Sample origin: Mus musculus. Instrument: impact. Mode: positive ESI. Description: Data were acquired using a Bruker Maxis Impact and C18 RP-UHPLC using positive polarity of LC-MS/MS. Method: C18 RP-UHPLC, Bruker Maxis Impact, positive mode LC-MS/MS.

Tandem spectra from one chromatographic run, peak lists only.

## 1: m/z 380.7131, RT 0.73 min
strong (>30%): 252.0723
medium (5-30%): 136.0610 145.0965 147.1125 162.0764 173.0918 188.0568 192.0514 206.0667 234.0620

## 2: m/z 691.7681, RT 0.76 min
strong (>30%): 274.0920 435.2083
medium (5-30%): 121.0279 126.0550 167.0331 186.0760 197.0441 204.0864 219.1329 292.1017

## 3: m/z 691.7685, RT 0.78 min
strong (>30%): 274.0919 292.1022
medium (5-30%): 126.0552 167.0338 197.0440 204.0862 219.1335 275.0963 435.2097 689.3575

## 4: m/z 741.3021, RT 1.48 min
strong (>30%): 274.0915 292.1027 534.2762
medium (5-30%): 167.0336 189.0862 197.0444 204.0860 229.1190 306.1658 535.2784

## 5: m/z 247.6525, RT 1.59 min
strong (>30%): 120.0798
medium (5-30%): 72.0819 84.0799 103.0530 110.0702 128.1070 129.1015 130.0857 147.1131 173.1278

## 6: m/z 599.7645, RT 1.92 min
strong (>30%): 136.0750
medium (5-30%): 173.0576 175.0742 265.1179 293.1116 302.0994 345.1713 348.1190 362.2054 433.2397

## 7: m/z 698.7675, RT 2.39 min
strong (>30%): 204.0853 274.0917 292.1028 449.2079
medium (5-30%): 126.0541 167.0330 197.0425 203.1036 247.1113 316.1350

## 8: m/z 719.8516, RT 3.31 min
strong (>30%): 628.3408 629.3433
medium (5-30%): 86.0959 173.1276 175.1185 201.1238 285.1188 361.1815 368.1574 719.8493

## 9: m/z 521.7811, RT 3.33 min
strong (>30%): 124.0861 136.0749 246.1344
medium (5-30%): 209.1030 232.1360 281.1235 317.1895 338.1445 451.2289 479.2232

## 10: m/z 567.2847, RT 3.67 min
strong (>30%): 136.0750
medium (5-30%): 137.0782 166.0603 207.1228 221.0921 235.1177 265.1178 293.1136 340.1978 437.2504

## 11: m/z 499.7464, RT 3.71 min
strong (>30%): 136.0750 201.1227
medium (5-30%): 86.0960 141.1014 147.1124 156.1013 217.0816 251.1024 278.1527 380.1449

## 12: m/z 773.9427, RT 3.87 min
strong (>30%): 462.2673 480.2776 481.2806
medium (5-30%): 126.0213 337.2524 338.2557 355.2628 463.2698 482.2784 498.2882

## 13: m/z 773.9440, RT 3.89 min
strong (>30%): 462.2666 480.2773 481.2798
medium (5-30%): 126.0213 337.2523 338.2551 355.2630 463.2696 482.2785 498.2870

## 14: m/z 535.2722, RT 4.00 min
strong (>30%): 148.0031
medium (5-30%): 126.0209 337.2512 355.2643 413.2641 462.2669 480.2786 502.2575 518.2250 520.2662

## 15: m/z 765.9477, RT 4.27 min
strong (>30%): 462.2678 463.2724
medium (5-30%): 126.0221 319.2430 337.2534 338.2568 464.2769 480.2790 481.2814 498.2889

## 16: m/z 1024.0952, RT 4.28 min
strong (>30%): 462.2682 480.2790 498.2891
medium (5-30%): 337.2535 463.2721 464.2741 481.2818 499.2929 516.3005
weak (<5%): 517.3029

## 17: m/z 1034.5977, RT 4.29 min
strong (>30%): 462.2688 480.2793 498.2899
medium (5-30%): 337.2539 463.2722 464.2700 481.2826 499.2929 516.3004 1031.5940

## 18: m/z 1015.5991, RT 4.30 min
strong (>30%): 462.2685 480.2784
medium (5-30%): 337.2538 463.2720 464.2752 481.2816 482.2819 498.2888 499.2926 516.2997

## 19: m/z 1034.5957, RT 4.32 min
strong (>30%): 462.2689 480.2794 498.2902
medium (5-30%): 337.2538 463.2723 464.2704 481.2827 499.2931 516.3005 1031.5936

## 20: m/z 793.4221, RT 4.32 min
strong (>30%): 462.2697 500.2148
medium (5-30%): 319.2403 337.2540 463.2729 464.2690 480.2798 501.2199 518.2273 554.2463

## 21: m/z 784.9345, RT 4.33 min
strong (>30%): 462.2679 463.2714 480.2795 538.2828
medium (5-30%): 337.2545 464.2718 481.2845 502.2612 520.2691 539.2840

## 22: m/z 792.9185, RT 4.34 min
strong (>30%): 462.2679 463.2692 500.2136
medium (5-30%): 337.2528 338.2581 464.2720 480.2772 501.2164 518.2242 554.2487

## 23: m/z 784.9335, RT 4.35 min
strong (>30%): 462.2687 538.2822
medium (5-30%): 337.2539 413.2686 463.2723 464.2746 480.2786 502.2591 520.2704 539.2850

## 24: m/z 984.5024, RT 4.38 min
strong (>30%): 462.2682 480.2780
medium (5-30%): 337.2542 463.2716 464.2704 481.2820 498.2903 499.2931 516.3013

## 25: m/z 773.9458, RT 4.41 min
strong (>30%): 462.2679 463.2729
medium (5-30%): 337.2540 338.2558 464.2650 480.2777 481.2816 498.2884
weak (<5%): 319.2438 516.2952

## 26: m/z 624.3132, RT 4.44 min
strong (>30%): 622.0304
medium (5-30%): 540.0062
weak (<5%): 477.9900

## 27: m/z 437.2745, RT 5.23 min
strong (>30%): 355.2641 356.2676 409.1835 427.1943
medium (5-30%): 213.1633 245.1526 407.1713 410.1880 428.1951 434.2943

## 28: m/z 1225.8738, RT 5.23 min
strong (>30%): 355.2646 373.2752
medium (5-30%): 356.2679 374.2784 391.2857 799.5737 817.5846 818.5881
weak (<5%): 800.5782

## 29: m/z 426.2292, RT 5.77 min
strong (>30%): 148.0031 426.2307
medium (5-30%): 95.0843 121.1006 159.1178 322.2734

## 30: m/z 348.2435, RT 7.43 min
strong (>30%): 311.1900 329.1995
medium (5-30%): 112.0270 131.0004 149.0123 167.0230 223.0486 293.1789 312.1954 330.2063

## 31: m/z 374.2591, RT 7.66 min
strong (>30%): 337.2063
medium (5-30%): 95.0845 109.1010 131.0014 149.0117 167.0224 197.1193 319.1954 338.2093 355.2168

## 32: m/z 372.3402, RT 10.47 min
strong (>30%): 233.1911
medium (5-30%): 175.1131 217.1578 232.1849 234.1940
weak (<5%): 189.1307 218.1567 235.1947

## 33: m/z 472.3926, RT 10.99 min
strong (>30%): 164.0812 165.0903 430.3812 431.3832
medium (5-30%): 166.0939 205.1193 206.1272
